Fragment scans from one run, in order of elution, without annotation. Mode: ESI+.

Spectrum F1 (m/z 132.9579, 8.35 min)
    m/z (Th)    Abundance
     88.9603          100
    101.0215           41
    105.0898           16
     87.0779           14
     88.1015            7
    115.0731            6
     90.0766            4
     97.1322            4
     91.0871            4

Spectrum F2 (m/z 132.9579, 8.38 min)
    m/z (Th)    Abundance
     88.9358          100
    101.0402           40
     87.0578           16
    105.0762           15
     86.1131            9
    115.0755            5
     90.0885            4
     91.0704            4
     97.0657            2

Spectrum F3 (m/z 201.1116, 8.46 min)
    m/z (Th)    Abundance
    183.1057          100
    129.0707           98
    111.0811           28
    155.0423           15
    147.0692            7
    171.0077            6
    169.0431            5
    173.1170            3
    165.1298            3
    157.0683            2
    172.0190            2
    153.0961            2

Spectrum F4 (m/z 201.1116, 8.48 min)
    m/z (Th)    Abundance
    183.0785          100
    129.0829           93
    111.0848           28
    155.0500           15
    170.9773            8
    147.0559            7
    169.0086            6
    173.0622            4
    157.1082            3
    165.1245            3
    171.9934            2
    153.1788            2

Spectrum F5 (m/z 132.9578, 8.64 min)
    m/z (Th)    Abundance
     88.9924          100
    101.0573           43
    105.1430           13
     87.0587           13
     86.1172           10
    115.0646            6
     88.0836            5
     90.0661            3
     97.0991            3

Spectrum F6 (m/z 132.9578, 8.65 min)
    m/z (Th)    Abundance
     88.9485          100
    101.0381           46
    105.0649           16
    115.0226            6
     88.0522            6
     89.9965            5
     97.0124            2
     91.1289            2

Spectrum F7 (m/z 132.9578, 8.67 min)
    m/z (Th)    Abundance
     89.0133          100
    101.0426           49
     87.0842           14
    115.1037            8
     90.0916            5
     97.0766            3
     91.1267            2

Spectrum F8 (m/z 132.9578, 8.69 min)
    m/z (Th)    Abundance
     88.9775          100
    101.0367           49
     87.0643           16
    105.0771           16
     86.0910           11
     88.0656            6
     90.0672            5
    115.0971            5

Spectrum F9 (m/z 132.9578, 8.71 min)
    m/z (Th)    Abundance
     88.9694          100
    100.9824           45
     87.0369           13
    105.0553           13
     88.0423            6
    115.0872            4
     90.0590            4
     91.0502            3

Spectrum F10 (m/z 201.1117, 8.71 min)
    m/z (Th)    Abundance
    183.1352          100
    129.0977           93
    111.1281           27
    155.0729           12
    147.0512            8
    171.0593            6
    169.0616            5
    173.0866            3
    157.1121            2
    165.1382            2

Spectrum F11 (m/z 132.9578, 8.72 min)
    m/z (Th)    Abundance
     88.9653          100
    100.9975           55
     87.0397           15
    105.0264           15
     86.1202           13
     90.0864            6
    115.0943            5
     88.0518            4
     91.1227            3

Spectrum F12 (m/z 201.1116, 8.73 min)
    m/z (Th)    Abundance
    183.0885          100
    129.0815           98
    111.0881           30
    155.0325           11
    171.0635            7
    147.1597            6
    169.1267            6
    173.0830            4
    101.0839            3
    157.0096            2

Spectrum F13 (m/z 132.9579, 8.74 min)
    m/z (Th)    Abundance
     88.9928          100
    101.0470           52
    105.0814           19
     86.1225           11
     90.0238            5
    115.0777            4
     97.0833            2

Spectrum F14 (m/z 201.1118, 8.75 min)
    m/z (Th)    Abundance
    183.0858          100
    129.0735           88
    111.0628           28
    155.0484           12
    147.0600            7
    169.0753            6
    171.0414            5
    173.0753            4
    101.1314            4
    153.0255            3
    157.0336            3
    165.0811            2
    186.1505            2

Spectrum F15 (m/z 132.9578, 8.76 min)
    m/z (Th)    Abundance
     89.0129          100
    101.0234           53
    105.0648           15
     87.0951           15
     88.0515            7
    115.0504            5
     90.1110            5
     97.1140            2
    118.9973            2

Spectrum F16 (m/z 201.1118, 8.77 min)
    m/z (Th)    Abundance
    183.1073          100
    129.0728           94
    111.0910           28
    154.9946           11
    147.0830            7
    169.0284            6
    170.9792            5
    173.1842            3
    157.0217            2
    186.1964            2

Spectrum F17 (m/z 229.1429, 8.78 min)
    m/z (Th)    Abundance
    211.1089          100
    129.1006           42
    147.0571           42
    116.1115           11
    193.1275           11
    111.0689            6
    197.0141            5
     83.1031            5
    201.0930            4
    183.0401            3
    141.0062            3
    185.0666            3
    187.1431            3
    199.0468            3
    212.1271            2

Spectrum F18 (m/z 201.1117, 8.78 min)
    m/z (Th)    Abundance
    183.0925          100
    129.0762           88
    111.0734           29
    155.0230           10
    147.0871            7
    169.0812            5
    171.0147            5
    173.0918            4
    186.0666            2
    153.0977            2

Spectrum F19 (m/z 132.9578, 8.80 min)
    m/z (Th)    Abundance
     88.9653          100
    101.0070           47
     87.0537           15
    105.0647           14
     88.0383            8
     90.0117            6
    115.0341            5
     97.0837            3

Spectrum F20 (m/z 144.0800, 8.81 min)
    m/z (Th)    Abundance
    127.1481          100
    112.0750           49
     98.0918           37
    126.1433           32
    117.1577           29
    116.1245           25
     84.1012           24
    101.1197           12
     85.0596            8
    113.1490            3
    115.0772            3

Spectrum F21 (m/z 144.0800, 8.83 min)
    m/z (Th)    Abundance
    127.0281          100
    112.1531           33
     99.0455           29
    126.1220           18
     85.1140            8
    101.1363            7
    115.0705            7
    102.0859            7
    116.1400            6
    100.0740            5
    128.0997            4
     86.1155            3
     72.1037            3
    113.1037            2

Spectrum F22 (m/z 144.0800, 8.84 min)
    m/z (Th)    Abundance
    112.1461          100
    117.1272           79
     98.1284           58
    126.1496           27
    116.1588           18
    101.1045           18
    113.0216           11
    128.1018            8
     70.0552            6
    115.0064            5
     96.1251            5
    100.0652            3

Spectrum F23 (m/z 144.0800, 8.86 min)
    m/z (Th)    Abundance
    127.0599          100
    117.1327           41
     99.1354           28
    112.1387           26
    126.1000           22
    130.9405            3
    102.0436            3
    128.1109            3
     81.0806            2

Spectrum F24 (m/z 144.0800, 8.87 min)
    m/z (Th)    Abundance
    127.0837          100
     99.0993           29
    117.1398           26
    126.0864           16
    116.1376            7
    118.1104            3
    102.0374            3
    114.1171            2

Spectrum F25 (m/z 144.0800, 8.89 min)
    m/z (Th)    Abundance
    127.0190          100
    117.0365           27
     84.1142           11
    102.1177            9
    126.1165            9
     85.0475            4
    113.0913            4

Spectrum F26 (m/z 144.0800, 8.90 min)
    m/z (Th)    Abundance
    127.0646          100
     99.1263           44
    112.0623           28
    117.1395           16
    113.1132            4
    101.0543            3
     89.1075            2

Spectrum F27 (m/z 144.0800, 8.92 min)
    m/z (Th)    Abundance
    127.0650          100
    112.1223           15
    126.1065            7
    100.0321            6
    109.1106            4
    101.1141            4
    114.9993            3

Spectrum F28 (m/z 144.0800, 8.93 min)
    m/z (Th)    Abundance
    127.1337          100
    112.1133           33
    117.0209           21
    126.1214           11
    116.1581           11
    115.0493            9
    122.1214            2

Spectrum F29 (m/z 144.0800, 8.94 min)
    m/z (Th)    Abundance
     99.1296          100
    117.0556           78
    118.1179           22
    102.0666           18
    103.0584           17
    126.1196           15
    101.0937           14
    115.1177            9
     88.0789            4
     60.0898            2

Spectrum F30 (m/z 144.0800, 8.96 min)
    m/z (Th)    Abundance
    127.1137          100
    112.1407           28
     88.0398            5
    100.9930            5
     85.0753            4
    116.1078            4
    102.0750            4
    100.1082            3
    102.9758            3
    114.9043            2

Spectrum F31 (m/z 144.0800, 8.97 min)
    m/z (Th)    Abundance
    127.0085          100
     99.0605           36
    112.1224           29
     98.1341           20
    117.0381           17
     84.0980           14
    126.1030            8
    116.1330            8
    101.0898            4
    115.1482            3
    129.0630            2
    118.1124            2

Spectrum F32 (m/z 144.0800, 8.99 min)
    m/z (Th)    Abundance
    126.9796          100
     99.0663           30
     84.0950           13
    126.1330           12
    115.1381            4
     85.1192            4
    102.1414            3
    109.1184            3
    112.9169            3
    131.0559            2

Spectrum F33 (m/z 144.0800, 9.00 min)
    m/z (Th)    Abundance
    127.0422          100
    112.0863           44
     98.1347           24
     99.0343           23
    117.1405           12
     85.0818            7
    101.1045            5
    111.0719            3

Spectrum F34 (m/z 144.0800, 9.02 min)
    m/z (Th)    Abundance
    127.0721          100
     99.0693           29
    112.1117           27
     98.1042           18
    126.1668           12
     84.0868           12
    117.1353           11

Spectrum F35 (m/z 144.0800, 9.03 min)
    m/z (Th)    Abundance
    127.0424          100
    112.0970           30
     99.0879           28
    126.0887           15
    116.0498            6
    101.1129            6
    113.1505            3
    129.1733            2
    115.0379            2

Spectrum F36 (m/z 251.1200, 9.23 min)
    m/z (Th)    Abundance
    223.0250          100
    218.9966           19
    233.2112           14
    204.9999            9
    191.0190            6
    207.1324            5
    209.0219            4
    234.1547            4
    206.1288            3
    194.2112            3
    193.1179            3

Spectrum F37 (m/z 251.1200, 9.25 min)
    m/z (Th)    Abundance
    223.0166          100
    218.9995           19
    233.1490           14
    207.0345            7
    205.0500            7
    190.9485            5
    223.9561            3
    206.1800            3
    215.1911            2
    237.1501            2
    209.2416            2

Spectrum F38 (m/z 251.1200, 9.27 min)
    m/z (Th)    Abundance
    223.0168          100
    218.9557           18
    233.1248           15
    205.0711            9
    207.1013            7
    191.0569            7
    208.9855            4
    206.1200            3
    237.0045            2
    215.1875            2
    223.9958            2

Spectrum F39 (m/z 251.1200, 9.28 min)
    m/z (Th)    Abundance
    223.0120          100
    219.1059           18
    233.1729           15
    204.9686            8
    207.0880            7
    191.0671            6
    209.0504            4
    236.8853            4
    206.0272            3
    175.1425            3
    193.1629            2
    215.1592            2

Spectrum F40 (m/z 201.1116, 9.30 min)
    m/z (Th)    Abundance
    183.1209          100
    129.0623           86
    111.0913           28
    169.1453            8
    147.0866            7
    155.0918            6
    173.1164            5
    101.1199            4
    171.0747            3
    153.1821            3
    145.1811            2
    184.0305            2

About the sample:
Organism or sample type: Homo sapiens
Acquired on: LTQ Orbitrap Velos (Thermo Scientific)
Material: maternal plasma
Dataset: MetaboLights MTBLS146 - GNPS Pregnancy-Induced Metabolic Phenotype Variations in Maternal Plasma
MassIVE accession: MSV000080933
